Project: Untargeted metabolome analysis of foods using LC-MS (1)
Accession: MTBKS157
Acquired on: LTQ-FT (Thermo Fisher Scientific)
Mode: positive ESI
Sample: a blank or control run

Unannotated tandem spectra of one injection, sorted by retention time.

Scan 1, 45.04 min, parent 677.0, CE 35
masses: [569.1, 589.3]
heights: [1.000, 0.371]

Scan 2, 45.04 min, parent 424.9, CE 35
masses: [161.6, 164.9, 184.8, 195.2, 267.1, 278.2, 327.2, 360.9, 367.5, 372.0, 378.0, 379.9, 395.2, 406.4, 407.2]
heights: [0.096, 0.104, 0.099, 0.064, 0.114, 0.134, 0.071, 0.035, 0.043, 0.143, 0.035, 0.043, 0.195, 0.159, 1.000]

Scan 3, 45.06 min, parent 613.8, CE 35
masses: [350.0, 500.6, 522.2, 560.3, 614.0]
heights: [0.834, 0.186, 0.686, 1.000, 0.396]

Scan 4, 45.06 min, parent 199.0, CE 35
masses: [72.0, 76.9, 82.8, 84.0, 97.0, 100.0, 106.8, 108.0, 110.6, 111.3, 114.1, 121.0, 123.3, 128.1, 135.1, 157.8, 178.1, 180.7]
heights: [0.131, 0.115, 0.797, 0.118, 0.361, 0.299, 0.089, 0.381, 0.215, 0.191, 0.153, 0.164, 0.114, 0.135, 0.168, 1.000, 0.192, 0.129]

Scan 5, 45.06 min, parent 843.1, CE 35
masses: [769.9, 796.9, 825.1, 827.6]
heights: [0.264, 0.724, 1.000, 0.397]

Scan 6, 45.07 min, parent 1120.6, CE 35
masses: [301.6, 986.4]
heights: [0.991, 1.000]

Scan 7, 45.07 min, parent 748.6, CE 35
masses: [449.4, 695.6, 731.3]
heights: [1.000, 0.929, 0.866]

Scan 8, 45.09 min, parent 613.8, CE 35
masses: [454.5, 517.9]
heights: [1.000, 0.718]

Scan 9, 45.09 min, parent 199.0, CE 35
masses: [69.0, 83.1, 92.9, 96.9, 98.2, 108.0, 111.0, 121.0, 122.1, 135.3, 139.3, 140.9, 143.0, 155.1, 158.0, 163.0, 171.3, 181.2]
heights: [0.170, 0.131, 0.099, 0.101, 0.054, 0.073, 0.203, 0.230, 0.106, 0.047, 0.118, 0.081, 0.108, 0.135, 1.000, 0.122, 0.053, 0.178]

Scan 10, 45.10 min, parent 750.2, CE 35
masses: [361.1, 555.0, 583.4, 675.6, 731.6]
heights: [0.098, 0.131, 0.523, 1.000, 0.368]

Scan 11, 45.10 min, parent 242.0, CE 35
masses: [121.1, 124.2, 196.0, 200.9, 205.1, 209.9, 222.9, 223.8]
heights: [0.093, 0.037, 0.059, 1.000, 0.037, 0.081, 0.062, 0.170]

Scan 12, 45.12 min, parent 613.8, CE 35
masses: [259.8, 274.0, 358.3, 523.4, 531.8, 567.0, 580.1]
heights: [1.000, 0.533, 0.649, 0.560, 0.411, 0.202, 0.427]
